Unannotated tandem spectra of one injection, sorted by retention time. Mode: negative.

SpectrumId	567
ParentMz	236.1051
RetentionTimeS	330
188.081	100,
192.117	93
END

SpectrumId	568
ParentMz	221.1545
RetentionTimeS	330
221.158	100
END

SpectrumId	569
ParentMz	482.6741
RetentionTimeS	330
126.906	100
END

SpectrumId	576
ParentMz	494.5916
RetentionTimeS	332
260.922	100
END

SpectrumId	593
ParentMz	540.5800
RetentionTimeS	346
126.905	100
END

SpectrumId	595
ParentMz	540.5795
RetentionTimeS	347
126.905	100
END

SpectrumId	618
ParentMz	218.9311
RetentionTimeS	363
126.905	100,
174.841	13
END

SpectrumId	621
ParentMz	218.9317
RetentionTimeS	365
126.905	100,
174.840	21,
218.929	9
END

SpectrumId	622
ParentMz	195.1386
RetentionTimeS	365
195.140	100
END

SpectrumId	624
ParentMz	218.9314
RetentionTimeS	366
126.905	100,
174.842	8,
218.932	12
END

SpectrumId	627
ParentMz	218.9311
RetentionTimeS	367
126.905	100,
174.841	14,
218.928	14
END

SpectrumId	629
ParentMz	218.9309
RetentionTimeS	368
126.905	100,
174.840	23,
218.930	14
END

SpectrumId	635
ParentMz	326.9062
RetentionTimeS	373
118.916	100
END

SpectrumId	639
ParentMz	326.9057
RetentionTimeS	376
120.913	100
END

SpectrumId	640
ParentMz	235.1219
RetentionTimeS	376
177.091	100,
216.920	56,
220.099	51,
235.122	64
END

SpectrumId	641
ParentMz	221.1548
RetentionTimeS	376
221.155	100
END

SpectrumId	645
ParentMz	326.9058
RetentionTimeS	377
172.842	100
END

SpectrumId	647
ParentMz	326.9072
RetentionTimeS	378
118.914	100
END

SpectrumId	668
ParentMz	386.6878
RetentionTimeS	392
102.884	100
END

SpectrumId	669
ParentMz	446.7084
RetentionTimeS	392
230.133	100
END

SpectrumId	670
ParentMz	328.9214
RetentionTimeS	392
188.939	100
END

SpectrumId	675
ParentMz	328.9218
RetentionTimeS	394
172.843	100
END

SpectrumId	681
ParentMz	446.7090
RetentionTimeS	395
138.939	57,
140.938	100,
329.283	25
END

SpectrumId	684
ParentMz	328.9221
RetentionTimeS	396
120.911	100
END

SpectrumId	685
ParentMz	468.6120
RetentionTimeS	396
119.049	44,
126.905	100,
407.269	22
END

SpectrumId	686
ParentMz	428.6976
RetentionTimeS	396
124.925	100,
126.906	14
END

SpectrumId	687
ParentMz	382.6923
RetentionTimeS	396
216.833	100
END

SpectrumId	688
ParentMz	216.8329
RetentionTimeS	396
172.844	100
END

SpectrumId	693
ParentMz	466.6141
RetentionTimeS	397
126.905	100
END

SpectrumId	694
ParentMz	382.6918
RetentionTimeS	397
126.905	100,
365.170	49
END

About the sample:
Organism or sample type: Asparagopsis taxiformis
Acquired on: Bruker timsTOF
Sampling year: 2021
Material: gametophyte thalli
Time: Fall
Sample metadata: chromatography: Reversed phase; Phenomenex Kinetex C18 (50 x 2.1mm,1.7um)
Study: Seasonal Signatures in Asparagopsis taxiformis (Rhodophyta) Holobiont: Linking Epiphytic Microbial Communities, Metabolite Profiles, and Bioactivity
